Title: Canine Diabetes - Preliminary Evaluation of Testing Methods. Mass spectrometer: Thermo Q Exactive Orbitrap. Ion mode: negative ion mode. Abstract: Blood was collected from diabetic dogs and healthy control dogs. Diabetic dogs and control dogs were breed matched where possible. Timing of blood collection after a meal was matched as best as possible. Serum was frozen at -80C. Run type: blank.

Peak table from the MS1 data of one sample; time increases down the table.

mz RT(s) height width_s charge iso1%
271.228 851 6.2e4 2 - -
110.025 851 2.5e4 4 - -
182.057 851 2.3e4 2 - -
240.911 852 2.2e4 5 - -
851.564 852 2.1e4 1 - -
128.929 852 4.1e4 86 - -
183.067 852 2.3e4 2 - -
72.992 853 3.0e4 1 - -
109.004 853 2.9e4 2 - -
141.067 853 2.4e4 2 - -
81.045 853 2.2e4 1 - -
201.906 853 2.1e4 2 - -
213.880 854 2.2e4 2 - -
212.911 854 8.4e4 101 - -
300.262 855 3.2e4 2 - -
115.015 855 2.2e4 5 - -
792.532 856 2.7e4 23 - -
822.568 856 2.1e4 1 - -
738.507 856 3.9e4 40 - -
213.089 857 2.7e4 2 - -
132.020 857 2.6e4 2 - -
95.025 857 1.3e5 23 - -
141.031 857 3.4e4 2 - -
229.916 857 2.2e4 2 - -
90.980 857 3.6e4 12 - -
85.946 858 2.2e4 4 - -
199.851 858 9.0e4 124 - -
112.999 858 7.9e4 18 - -
212.979 859 3.0e4 4 - -
293.179 860 9.1e4 12 - -
146.047 860 3.0e4 6 - -
299.259 860 1.4e5 2 1 21
155.046 860 2.8e4 5 - -
131.044 860 2.6e4 2 - -
199.074 860 2.5e4 1 - -
84.020 860 2.5e4 4 - -
189.078 860 5.9e4 6 - -
173.047 860 4.3e4 2 - -
147.031 860 3.8e4 2 - -
132.040 860 3.5e4 2 - -
170.047 860 3.1e4 4 - -
117.029 860 2.7e4 1 - -
174.078 860 2.3e4 3 - -
121.060 860 2.3e4 2 - -
193.073 860 2.3e4 2 - -
86.024 860 2.2e4 2 - -
881.610 860 2.2e4 1 - -
180.078 860 2.1e4 1 - -
818.544 860 2.4e4 5 - -
116.895 861 1.0e5 20 - -
210.078 862 3.3e4 2 - -
115.051 862 2.4e4 2 - -
291.160 862 2.2e4 3 - -
196.072 862 2.1e4 2 - -
112.999 863 7.6e4 4 - -
257.858 863 5.0e4 101 - -
83.930 863 2.6e4 4 - -
326.187 864 3.7e4 17 - -
812.578 864 2.3e4 2 - -
158.941 865 3.8e4 39 - -
197.963 865 2.3e4 2 - -
135.903 865 2.9e4 63 - -
816.580 865 2.1e4 4 - -
340.859 865 2.7e4 8 - -
112.040 865 2.2e4 1 - -
117.061 866 2.3e4 5 - -
742.541 866 2.4e4 1 - -
163.931 866 2.1e4 3 - -
367.246 867 2.6e4 2 - -
116.796 867 2.1e4 3 - -
90.981 867 3.6e4 19 - -
332.846 867 2.3e4 7 - -
201.078 867 2.2e4 3 - -
156.031 867 2.1e4 4 - -
115.040 867 3.0e4 371 - -
794.533 867 2.2e4 3 - -
196.972 868 2.2e4 3 - -
198.078 868 8.2e4 3 - -
184.063 868 7.8e4 4 - -
155.036 868 6.1e4 4 - -
196.063 868 4.2e4 1 - -
216.089 868 4.2e4 2 - -
191.094 868 3.6e4 1 - -
200.094 868 3.5e4 1 - -
200.058 868 3.3e4 1 - -
116.035 868 2.9e4 5 - -
237.089 868 2.8e4 2 - -
110.025 868 2.5e4 2 - -
184.072 868 2.1e4 5 - -
135.903 869 2.6e4 10 - -
116.964 869 1.0e5 3 - -
143.046 869 2.2e4 2 - -
178.062 870 2.5e4 2 - -
204.089 870 2.4e4 1 - -
176.046 870 2.1e4 2 - -
141.021 870 3.9e4 1 - -
168.078 870 2.9e4 1 - -
118.005 870 2.5e4 2 - -
318.779 870 2.7e4 2 - -
286.944 870 2.5e4 2 - -
128.035 870 2.4e4 1 - -
257.212 870 2.2e4 2 - -
112.999 871 6.9e4 13 - -
102.938 871 2.8e4 8 - -
196.073 872 2.3e4 2 - -
121.060 872 2.2e4 2 - -
164.058 872 3.0e4 3 - -
210.078 872 2.9e4 1 - -
183.067 872 2.2e4 2 - -
84.009 872 6.5e4 4 - -
155.046 872 4.0e4 3 - -
193.073 872 3.8e4 1 - -
75.008 872 3.0e4 4 - -
138.031 872 2.7e4 4 - -
214.073 872 2.7e4 3 - -
135.056 872 2.4e4 5 - -
139.051 872 2.1e4 2 - -
134.060 872 2.4e4 4 - -
742.538 872 2.3e4 4 - -
156.031 872 2.3e4 3 - -
794.536 872 2.1e4 4 - -
93.009 873 5.4e4 1 - -
145.931 873 3.9e4 7 - -
871.553 873 2.3e4 1 - -
109.004 873 2.8e4 4 - -
84.990 874 2.7e4 2 - -
367.246 874 2.6e4 2 - -
86.024 874 2.1e4 4 - -
95.025 874 1.4e5 8 - -
96.056 874 3.3e4 4 - -
108.057 874 3.0e4 4 - -
116.795 874 2.8e4 1 - -
84.020 874 2.6e4 2 - -
96.033 874 2.4e4 3 - -
116.961 874 1.1e5 23 - -
117.061 874 2.9e4 2 - -
169.834 875 7.3e4 79 - -
295.228 875 2.9e4 2 - -
899.582 875 2.7e4 27 - -
186.042 876 2.1e4 3 - -
187.073 876 2.1e4 4 - -
176.058 876 2.7e4 2 - -
141.031 876 1.1e5 1 - -
132.031 876 9.0e4 1 - -
114.020 876 8.4e4 1 - -
126.020 876 8.0e4 1 - -
153.031 876 7.7e4 2 - -
155.046 876 6.5e4 1 - -
128.036 876 6.4e4 1 - -
129.031 876 6.1e4 1 - -
144.031 876 6.0e4 1 - -
137.036 876 5.8e4 1 - -
171.911 876 5.7e4 1 - -
179.057 876 5.6e4 3 - -
116.035 876 5.6e4 1 - -
143.046 876 5.4e4 1 - -
168.041 876 5.2e4 2 - -
110.025 876 4.8e4 1 - -
182.057 876 4.7e4 1 - -
183.934 876 4.1e4 1 - -
138.031 876 3.9e4 4 - -
180.041 876 3.8e4 2 - -
326.188 876 3.4e4 3 - -
115.051 876 3.1e4 2 - -
158.056 876 2.9e4 1 - -
173.057 876 2.9e4 2 - -
177.042 876 2.9e4 5 - -
112.015 876 2.8e4 3 - -
112.040 876 2.7e4 1 - -
139.051 876 2.6e4 1 - -
162.031 876 2.6e4 3 - -
180.078 876 2.4e4 1 - -
160.027 876 2.3e4 2 - -
189.042 876 2.1e4 4 - -
116.895 877 1.2e5 27 - -
812.581 877 2.7e4 2 - -
900.504 878 4.8e4 72 - -
123.039 878 2.7e4 2 - -
93.009 878 3.9e4 1 - -
215.857 878 2.2e4 4 - -
337.206 878 2.7e4 2 - -
108.057 878 3.9e4 2 - -
216.089 878 3.2e4 2 - -
93.020 878 2.8e4 1 - -
164.083 878 2.1e4 7 - -
116.798 879 2.8e4 2 - -
81.045 879 2.4e4 1 - -
898.579 879 4.7e4 79 - -
117.060 879 3.1e4 4 - -
839.599 879 2.2e4 5 - -
152.916 879 2.1e4 2 - -
98.939 880 1.5e5 6 - -
875.492 880 3.8e4 37 - -
116.795 880 2.9e4 4 - -
792.533 880 2.8e4 4 - -
870.548 880 3.7e4 12 - -
764.523 880 5.2e4 33 - -
896.562 880 2.6e4 3 - -
155.046 881 4.6e4 2 - -
72.993 881 4.2e4 1 - -
170.057 881 3.0e4 1 - -
213.089 881 2.9e4 3 - -
173.057 881 2.4e4 3 - -
157.062 881 2.4e4 1 - -
194.057 881 2.4e4 2 - -
156.031 881 2.3e4 6 - -
123.031 881 2.2e4 2 - -
158.072 881 2.1e4 1 - -
140.940 881 2.1e4 2 - -
124.015 881 2.1e4 2 - -
93.020 883 2.6e4 4 - -
297.243 883 2.2e4 4 - -
299.259 883 8.3e4 3 1 29
93.009 883 3.7e4 2 - -
765.527 883 2.6e4 3 - -
818.539 883 2.3e4 1 - -
176.859 883 3.1e4 10 - -
158.055 884 2.1e4 2 - -
198.078 884 5.8e4 4 - -
108.040 884 3.8e4 7 - -
216.089 884 3.2e4 4 - -
211.074 884 2.8e4 2 - -
117.046 884 2.7e4 6 - -
200.094 884 2.7e4 1 - -
840.581 884 2.5e4 1 - -
237.089 884 2.5e4 2 - -
800.545 884 5.4e4 112 - -
131.044 884 4.4e4 2 - -
225.089 884 3.2e4 3 - -
183.067 884 3.1e4 2 - -
895.551 884 2.5e4 5 - -
185.083 884 2.4e4 2 - -
252.100 884 2.3e4 2 - -
88.004 885 1.2e5 1 - -
98.024 885 9.8e4 4 - -
100.004 885 9.8e4 1 - -
84.009 885 8.1e4 1 - -
112.999 885 7.1e4 15 - -
155.046 885 7.0e4 1 - -
154.062 885 6.9e4 3 - -
99.020 885 5.8e4 7 - -
179.057 885 5.6e4 6 - -
141.031 885 5.2e4 2 - -
143.046 885 4.9e4 1 - -
167.057 885 4.3e4 1 - -
96.009 885 4.2e4 2 - -
170.057 885 4.1e4 2 - -
86.024 885 3.8e4 1 - -
156.041 885 3.8e4 1 - -
129.031 885 3.8e4 2 - -
168.041 885 3.7e4 2 - -
75.008 885 3.6e4 2 - -
144.031 885 3.6e4 2 - -
176.046 885 3.2e4 5 - -
116.035 885 3.0e4 2 - -
132.031 885 2.7e4 2 - -
117.029 885 2.5e4 3 - -
203.057 885 2.2e4 4 - -
184.072 885 2.1e4 2 - -
157.062 885 2.1e4 10 - -
820.561 885 3.8e4 9 - -
115.030 885 2.9e4 3 - -
901.508 885 2.2e4 2 - -
102.933 885 1.2e5 33 - -
899.494 885 4.8e4 55 - -
834.614 885 3.4e4 9 - -
94.041 885 3.0e4 5 - -
264.859 885 2.9e4 16 - -
164.839 886 2.6e4 2 - -
201.906 886 2.5e4 3 - -
150.934 887 2.9e4 18 - -
539.129 887 2.4e4 7 - -
116.896 887 1.2e5 8 - -
141.030 887 3.9e4 2 - -
72.992 887 3.8e4 1 - -
126.020 887 2.2e4 1 - -
204.935 887 2.3e4 7 - -
174.078 888 3.7e4 3 - -
507.122 888 3.1e4 2 - -
241.056 888 3.9e4 4 - -
792.531 888 2.7e4 2 - -
269.212 888 2.6e4 2 - -
165.041 888 1.3e5 4 - -
116.964 888 1.1e5 6 - -
240.060 888 7.5e4 3 - -
196.972 888 2.3e4 1 - -
210.078 889 3.6e4 2 - -
118.005 889 2.7e4 4 - -
164.066 889 2.7e4 4 - -
139.051 889 2.2e4 2 - -
223.028 889 5.4e4 2 - -
171.831 889 4.1e4 30 - -
898.490 890 7.6e4 78 - -
345.186 890 5.3e4 2 - -
144.031 890 3.1e4 3 - -
311.201 890 2.6e4 2 - -
806.584 890 2.6e4 5 - -
148.063 890 2.4e4 2 - -
116.894 890 1.1e5 4 - -
90.981 890 3.6e4 14 - -
117.060 890 3.1e4 4 - -
115.051 890 2.6e4 5 - -
189.042 890 2.2e4 2 - -
833.609 891 9.3e4 98 - -
116.796 891 2.8e4 5 - -
100.004 892 7.2e4 2 - -
339.200 892 6.5e4 15 - -
182.057 892 3.4e4 2 - -
269.131 892 3.3e4 9 - -
87.020 892 2.8e4 2 - -
86.024 892 2.1e4 2 - -
840.580 892 2.5e4 3 1 37
144.044 892 2.4e4 2 - -
155.046 893 4.4e4 2 - -
141.030 893 4.0e4 1 - -
299.259 893 3.1e4 2 - -
135.903 893 2.9e4 6 - -
115.015 893 2.3e4 2 - -
284.841 893 2.1e4 6 - -
875.566 893 3.4e4 22 - -
116.895 894 1.2e5 9 - -
894.548 894 4.7e4 63 - -
850.560 894 4.0e4 19 - -
816.526 894 2.2e4 2 - -
553.132 894 2.1e4 5 - -
766.535 894 2.4e4 1 - -
904.532 895 3.2e4 10 - -
167.837 895 6.1e4 79 - -
196.063 895 3.5e4 3 - -
94.980 895 2.8e4 3 - -
84.022 895 2.3e4 1 - -
187.098 896 2.3e4 3 - -
186.914 896 2.3e4 1 - -
874.562 897 5.7e4 25 - -
903.524 897 4.6e4 77 - -
840.579 897 2.1e4 2 - -
249.149 897 6.3e4 3 - -
90.981 897 3.3e4 3 - -
297.243 897 3.9e4 3 - -
162.842 897 2.1e4 2 - -
185.083 898 3.4e4 3 - -
156.031 898 2.9e4 6 - -
196.072 898 2.8e4 2 - -
132.032 898 2.8e4 4 - -
181.052 898 2.4e4 2 - -
210.821 898 2.7e4 4 - -
112.999 898 7.8e4 30 - -
195.906 898 2.6e4 4 - -
316.779 898 2.3e4 3 - -
197.808 899 3.3e4 4 - -
195.811 899 2.3e4 3 - -
96.009 899 2.7e4 8 - -
172.871 899 2.2e4 1 - -
141.030 899 5.7e4 1 - -
874.490 899 5.6e4 80 - -
143.046 899 3.6e4 1 - -
129.031 899 3.4e4 2 - -
94.041 899 3.4e4 8 - -
139.051 899 3.2e4 2 - -
110.025 899 3.1e4 2 - -
128.036 899 3.0e4 2 - -
180.078 899 2.5e4 1 - -
209.068 899 2.4e4 2 - -
203.057 899 2.4e4 1 - -
178.073 900 2.5e4 4 - -
117.060 900 3.4e4 3 - -
116.795 900 2.6e4 5 - -
801.548 901 3.2e4 4 - -
183.067 901 5.6e4 2 - -
214.073 901 4.7e4 3 - -
211.074 901 4.0e4 2 - -
174.067 901 3.1e4 3 - -
223.074 901 3.0e4 2 - -
167.036 901 2.9e4 2 - -
199.063 901 2.6e4 2 - -
114.010 901 2.4e4 1 - -
129.020 901 2.3e4 2 - -
151.051 901 2.1e4 5 - -
227.105 901 2.1e4 3 - -
210.078 901 4.2e4 6 - -
925.510 901 2.5e4 3 - -
161.914 901 2.3e4 6 - -
853.579 901 1.5e5 94 - -
94.980 901 2.9e4 8 - -
188.094 901 2.5e4 6 - -
201.089 901 2.5e4 4 - -
858.615 901 2.2e4 3 - -
204.089 902 2.9e4 5 - -
152.925 902 2.2e4 2 - -
157.062 902 3.0e4 5 - -
116.962 902 1.2e5 28 - -
812.580 903 2.2e4 1 - -
840.580 903 2.6e4 3 - -
284.841 903 2.2e4 2 - -
252.100 903 2.1e4 1 - -
816.528 904 2.1e4 2 - -
214.859 905 9.1e4 129 - -
297.243 905 4.3e4 2 - -
822.566 905 2.1e4 6 - -
271.228 905 1.0e5 2 1 19
